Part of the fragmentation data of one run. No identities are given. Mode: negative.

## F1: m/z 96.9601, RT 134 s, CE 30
strong (>30%): 96.9599 78.9590
weak (<5%): 79.9572

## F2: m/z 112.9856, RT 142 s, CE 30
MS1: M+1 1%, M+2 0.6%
strong (>30%): 51.3281 61.8365 92.0483 106.8744 72.8611

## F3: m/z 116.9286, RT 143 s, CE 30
strong (>30%): 74.9548 55.4842 66.3519 74.1258 64.3311 63.6587

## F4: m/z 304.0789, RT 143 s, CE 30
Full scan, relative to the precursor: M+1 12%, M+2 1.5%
strong (>30%): 61.9883
medium (5-30%): 69.2843

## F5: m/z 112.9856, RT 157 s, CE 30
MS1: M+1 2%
strong (>30%): 110.1260

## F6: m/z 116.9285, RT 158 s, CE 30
strong (>30%): 97.4394 51.6832 57.1226 107.6179

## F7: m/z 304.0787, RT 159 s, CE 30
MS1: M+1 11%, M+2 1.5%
strong (>30%): 61.9883

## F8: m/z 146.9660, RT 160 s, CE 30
strong (>30%): 61.9883
medium (5-30%): 102.9486 87.9254

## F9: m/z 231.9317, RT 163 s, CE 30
strong (>30%): 164.0716
medium (5-30%): 147.0449 99.9256 187.9417 115.9203 175.9425 72.0091
weak (<5%): 143.9515

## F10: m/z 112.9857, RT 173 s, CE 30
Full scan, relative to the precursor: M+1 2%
strong (>30%): 79.1089

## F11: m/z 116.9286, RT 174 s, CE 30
strong (>30%): 84.7207 98.7173 60.2260 50.2618

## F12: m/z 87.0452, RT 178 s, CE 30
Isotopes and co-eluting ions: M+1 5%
strong (>30%): 87.0450
medium (5-30%): 70.6089 55.4658 77.8873 59.5103 51.7096

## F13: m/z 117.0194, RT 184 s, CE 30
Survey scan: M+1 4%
strong (>30%): 96.6797 84.0761 107.5989 66.1608 62.7310 67.1425 101.4816 105.0820

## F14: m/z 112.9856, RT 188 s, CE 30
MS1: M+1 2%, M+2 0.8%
strong (>30%): 93.9361 110.1372 79.1117 52.0166

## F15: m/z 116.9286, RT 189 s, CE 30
strong (>30%): 56.9246 97.4393

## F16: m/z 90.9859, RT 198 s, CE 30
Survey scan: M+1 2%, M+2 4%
strong (>30%): 90.9859
medium (5-30%): 70.6107
weak (<5%): 69.7485 52.1498 55.4234

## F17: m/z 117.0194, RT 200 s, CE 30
strong (>30%): 55.5340 82.4211 80.4395 63.8150 62.7966

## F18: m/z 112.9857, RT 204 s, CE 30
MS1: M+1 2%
strong (>30%): 97.4394 62.5463 85.3291 50.4387

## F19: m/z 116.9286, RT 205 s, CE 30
strong (>30%): 62.8036 56.3423 62.2950

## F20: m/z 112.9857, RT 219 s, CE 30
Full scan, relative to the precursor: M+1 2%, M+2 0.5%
strong (>30%): 97.4382 81.1542 64.2769 85.0304 58.4572 107.7375 64.5191 74.6631

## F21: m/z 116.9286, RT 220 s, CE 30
strong (>30%): 97.4406 65.8460 96.0190 62.3038 72.7439 51.4646 65.3233

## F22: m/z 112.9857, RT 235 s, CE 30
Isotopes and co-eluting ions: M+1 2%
strong (>30%): 52.7428 57.4795 95.7901

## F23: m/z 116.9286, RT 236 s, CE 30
strong (>30%): 88.1780 112.8984 50.1448 94.7670 77.0203

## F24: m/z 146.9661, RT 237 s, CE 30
strong (>30%): 61.9884
medium (5-30%): 102.9490 87.9252
weak (<5%): 146.9664

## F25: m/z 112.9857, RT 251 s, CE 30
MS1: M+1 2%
strong (>30%): 84.9448 58.5819 53.4699 91.5040

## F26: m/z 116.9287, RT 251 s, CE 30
strong (>30%): 64.6842 63.0524 110.6265 64.2896

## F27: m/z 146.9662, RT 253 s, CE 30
strong (>30%): 61.9884
medium (5-30%): 102.9489 87.9253 123.9465
weak (<5%): 90.9333

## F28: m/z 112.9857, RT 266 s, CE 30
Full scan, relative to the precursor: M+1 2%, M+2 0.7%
strong (>30%): 52.8294 50.3902

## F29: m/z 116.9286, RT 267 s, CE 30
strong (>30%): 89.9117 71.5838 104.0524

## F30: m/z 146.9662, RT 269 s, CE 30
strong (>30%): 61.9884
medium (5-30%): 102.9488
weak (<5%): 87.9255

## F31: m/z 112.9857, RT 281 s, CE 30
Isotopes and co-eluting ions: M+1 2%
strong (>30%): 58.5664 93.6886 77.4575 70.3769 92.2163 62.4029

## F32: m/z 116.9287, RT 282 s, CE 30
strong (>30%): 68.4947 97.4412
medium (5-30%): 50.8517 103.7823 106.9525

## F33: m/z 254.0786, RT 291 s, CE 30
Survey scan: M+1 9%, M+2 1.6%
strong (>30%): 68.8526 97.4371 97.4426 224.0416 56.0637 164.0619 60.6785

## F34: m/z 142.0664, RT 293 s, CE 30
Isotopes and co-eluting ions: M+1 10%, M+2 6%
strong (>30%): 142.0664
medium (5-30%): 70.6110 89.6807 110.7490

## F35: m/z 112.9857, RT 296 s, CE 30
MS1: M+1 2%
strong (>30%): 62.8259 94.6628 73.7501 55.3114 75.0606

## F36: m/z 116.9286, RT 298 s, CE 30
strong (>30%): 114.2133 101.5127 75.1298

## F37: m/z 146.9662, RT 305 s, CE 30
strong (>30%): 61.9884 102.9487
medium (5-30%): 87.9256 123.9469 86.0631

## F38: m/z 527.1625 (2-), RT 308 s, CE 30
strong (>30%): 89.0244 113.0244 125.0248 659.1977
medium (5-30%): 527.1632 97.4373 772.6579 161.0455 998.4182 208.3888 671.6563 135.6152 92.9627 131.9267

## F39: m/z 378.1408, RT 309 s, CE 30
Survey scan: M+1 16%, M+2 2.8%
strong (>30%): 61.9884
weak (<5%): 315.1447

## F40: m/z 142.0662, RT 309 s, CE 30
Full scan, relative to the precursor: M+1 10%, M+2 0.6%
strong (>30%): 142.0661
weak (<5%): 51.5617 66.4437 63.4405 93.2129

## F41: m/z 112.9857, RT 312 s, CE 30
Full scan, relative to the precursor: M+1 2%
strong (>30%): 92.3412 54.8037

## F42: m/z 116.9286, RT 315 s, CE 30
strong (>30%): 65.7645 51.7022 52.7651 62.0560 97.9940 65.4768 50.7755

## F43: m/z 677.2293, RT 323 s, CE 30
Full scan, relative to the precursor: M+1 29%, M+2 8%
strong (>30%): 349.1018
medium (5-30%): 305.0757 287.0645 205.0614 350.1049 254.0316
weak (<5%): 304.0687 269.0551

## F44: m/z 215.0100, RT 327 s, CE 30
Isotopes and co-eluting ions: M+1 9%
strong (>30%): 215.0099
weak (<5%): 86.0246 116.0505 144.0096 171.0926 186.8966 92.0506 171.8304 50.9588

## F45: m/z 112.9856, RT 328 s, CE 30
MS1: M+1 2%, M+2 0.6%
strong (>30%): 88.1057 58.0090 50.6134 97.4396 54.0895

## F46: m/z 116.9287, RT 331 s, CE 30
strong (>30%): 111.5036

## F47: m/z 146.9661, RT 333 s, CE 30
strong (>30%): 61.9884
medium (5-30%): 102.9488 87.9251

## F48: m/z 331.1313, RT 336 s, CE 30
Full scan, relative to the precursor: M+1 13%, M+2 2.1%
strong (>30%): 61.9884 145.0618 268.1353
medium (5-30%): 68.0733 68.0693 127.0519

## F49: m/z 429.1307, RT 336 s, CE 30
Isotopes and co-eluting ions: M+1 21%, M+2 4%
strong (>30%): 323.1400 293.0934 308.1172 267.0774
medium (5-30%): 297.1235 307.1089 341.1155 266.0834 429.1313 279.1125 281.0941 309.1211 160.8425 178.7939

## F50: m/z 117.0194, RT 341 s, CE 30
strong (>30%): 97.4403 92.1305 51.2990 87.5961 61.4771 99.2462 52.8830 83.0479

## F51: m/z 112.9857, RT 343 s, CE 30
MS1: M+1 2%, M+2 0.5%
strong (>30%): 86.0136 100.0851 81.2311

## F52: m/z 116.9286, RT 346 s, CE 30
strong (>30%): 71.7555 52.3814 62.2279 51.3573

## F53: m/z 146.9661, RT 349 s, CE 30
strong (>30%): 61.9884
medium (5-30%): 102.9486 87.9253
weak (<5%): 58.9589 97.0880

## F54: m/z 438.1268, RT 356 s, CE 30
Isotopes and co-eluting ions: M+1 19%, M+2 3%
strong (>30%): 61.9883
medium (5-30%): 67.8076
weak (<5%): 97.4405

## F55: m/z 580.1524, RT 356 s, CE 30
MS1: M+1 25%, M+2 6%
strong (>30%): 61.9883

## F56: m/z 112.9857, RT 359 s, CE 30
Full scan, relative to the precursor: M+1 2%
strong (>30%): 101.3858 93.0158

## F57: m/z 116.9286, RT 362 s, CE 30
strong (>30%): 97.4400 53.9614

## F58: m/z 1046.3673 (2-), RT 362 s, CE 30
strong (>30%): 1046.3676
medium (5-30%): 965.3389 893.3309 1055.3727 965.8379
weak (<5%): 1037.3627 894.3354 233.0663 1056.3802 293.0878 1493.4617 1494.4667 455.1399 1697.5441

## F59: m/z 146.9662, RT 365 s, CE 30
strong (>30%): 61.9884
medium (5-30%): 102.9486 87.9252

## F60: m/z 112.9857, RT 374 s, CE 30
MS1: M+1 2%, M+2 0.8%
strong (>30%): 54.9428

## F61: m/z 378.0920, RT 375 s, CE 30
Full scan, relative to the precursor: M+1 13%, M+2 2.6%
strong (>30%): 378.0916 227.0438
medium (5-30%): 187.0876 271.0706 348.0933 237.0878 201.0671 241.0230 289.0810 219.0779 216.0285 281.1143 285.0510 242.0675

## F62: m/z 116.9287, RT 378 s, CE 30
strong (>30%): 112.1634 61.6824 108.4736 55.5799 72.8966 86.7630

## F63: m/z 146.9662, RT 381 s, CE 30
strong (>30%): 61.9883
medium (5-30%): 102.9485 87.9254

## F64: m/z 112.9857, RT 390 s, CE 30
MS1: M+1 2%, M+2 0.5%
strong (>30%): 97.4396 108.3385 106.2117 104.9498 89.2534 51.7492

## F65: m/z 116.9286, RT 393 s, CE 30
strong (>30%): 97.4396 71.1700 93.0067 66.5416

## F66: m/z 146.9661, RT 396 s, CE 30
strong (>30%): 61.9884
medium (5-30%): 102.9487
weak (<5%): 87.9251

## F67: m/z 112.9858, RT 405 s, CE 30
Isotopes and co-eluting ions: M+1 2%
strong (>30%): 97.4398 69.2790 69.2759 71.5846 69.1749 61.9459 66.5364 59.7710 53.8998

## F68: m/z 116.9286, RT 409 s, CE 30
strong (>30%): 51.6416 58.0216 67.2965 66.6267

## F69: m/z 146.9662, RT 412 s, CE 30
strong (>30%): 61.9883
medium (5-30%): 102.9488 87.9252

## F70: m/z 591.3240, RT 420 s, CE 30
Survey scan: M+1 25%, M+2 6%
strong (>30%): 67.7917 97.4405
medium (5-30%): 61.9883 560.4578 57.8931 91.3668 60.5665 107.7037 66.2835 111.6173 66.7905

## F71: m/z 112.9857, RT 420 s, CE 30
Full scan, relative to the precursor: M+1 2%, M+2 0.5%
strong (>30%): 97.4409 104.0809 54.6209 69.2286

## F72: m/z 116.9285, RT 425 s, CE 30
strong (>30%): 83.6409 97.4387 90.7253 56.4662 57.8623

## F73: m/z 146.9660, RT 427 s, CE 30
strong (>30%): 61.9883
medium (5-30%): 102.9486 87.9254

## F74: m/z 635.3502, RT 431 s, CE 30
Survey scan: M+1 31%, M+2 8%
strong (>30%): 61.9881 509.3165 223.1608 378.1260 625.2814 180.2229 72.1034 79.0557

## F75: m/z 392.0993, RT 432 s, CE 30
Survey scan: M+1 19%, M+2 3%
strong (>30%): 61.9884

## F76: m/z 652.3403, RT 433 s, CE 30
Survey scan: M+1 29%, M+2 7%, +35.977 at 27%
strong (>30%): 61.9883

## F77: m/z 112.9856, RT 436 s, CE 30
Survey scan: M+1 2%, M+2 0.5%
strong (>30%): 91.9322 53.8612

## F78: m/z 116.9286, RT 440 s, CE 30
strong (>30%): 55.9816 93.8079 66.6023 61.5471

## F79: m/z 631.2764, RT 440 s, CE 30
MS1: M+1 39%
strong (>30%): 301.1655
medium (5-30%): 283.1547 302.1686
weak (<5%): 141.0923

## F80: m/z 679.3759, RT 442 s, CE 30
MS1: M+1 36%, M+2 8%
strong (>30%): 61.9884 329.1908 539.0164 175.0865 78.8931 76.9186 190.8666

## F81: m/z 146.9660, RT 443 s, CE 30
strong (>30%): 61.9883
medium (5-30%): 102.9488 87.9251

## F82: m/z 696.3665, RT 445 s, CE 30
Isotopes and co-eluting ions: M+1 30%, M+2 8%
strong (>30%): 61.9883
medium (5-30%): 97.4383

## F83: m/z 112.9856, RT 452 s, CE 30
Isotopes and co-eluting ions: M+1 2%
strong (>30%): 64.3457 56.4053 54.8359

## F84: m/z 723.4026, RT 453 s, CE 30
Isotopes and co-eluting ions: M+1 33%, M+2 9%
strong (>30%): 61.9885 365.7547 214.1233 55.9126 253.2651

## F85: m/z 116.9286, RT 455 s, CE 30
strong (>30%): 97.4396 54.1053 105.2673 86.1166 110.0670

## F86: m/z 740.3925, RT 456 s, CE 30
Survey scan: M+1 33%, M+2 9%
strong (>30%): 61.9884

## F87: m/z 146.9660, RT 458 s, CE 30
strong (>30%): 61.9884
medium (5-30%): 102.9487
weak (<5%): 87.9251

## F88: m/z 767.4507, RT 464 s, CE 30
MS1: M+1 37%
strong (>30%): 61.9883 88.0782 620.9800 427.0326 514.6715 596.6150 636.3795 396.6544 96.0417 217.0526 90.0269

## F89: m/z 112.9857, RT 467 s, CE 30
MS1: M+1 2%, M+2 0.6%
strong (>30%): 84.1516 52.1541 75.8003 77.0221 69.5079 69.7130

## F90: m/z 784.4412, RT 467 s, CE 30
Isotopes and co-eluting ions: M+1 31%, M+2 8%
strong (>30%): 61.9884

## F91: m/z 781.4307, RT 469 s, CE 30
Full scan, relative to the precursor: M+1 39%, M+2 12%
strong (>30%): 97.4410
medium (5-30%): 772.2740 312.2193 435.5865 515.7243 65.7502 79.3803 67.3556 68.2963 70.6887

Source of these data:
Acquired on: Thermo Scientific Q Exactive Plus
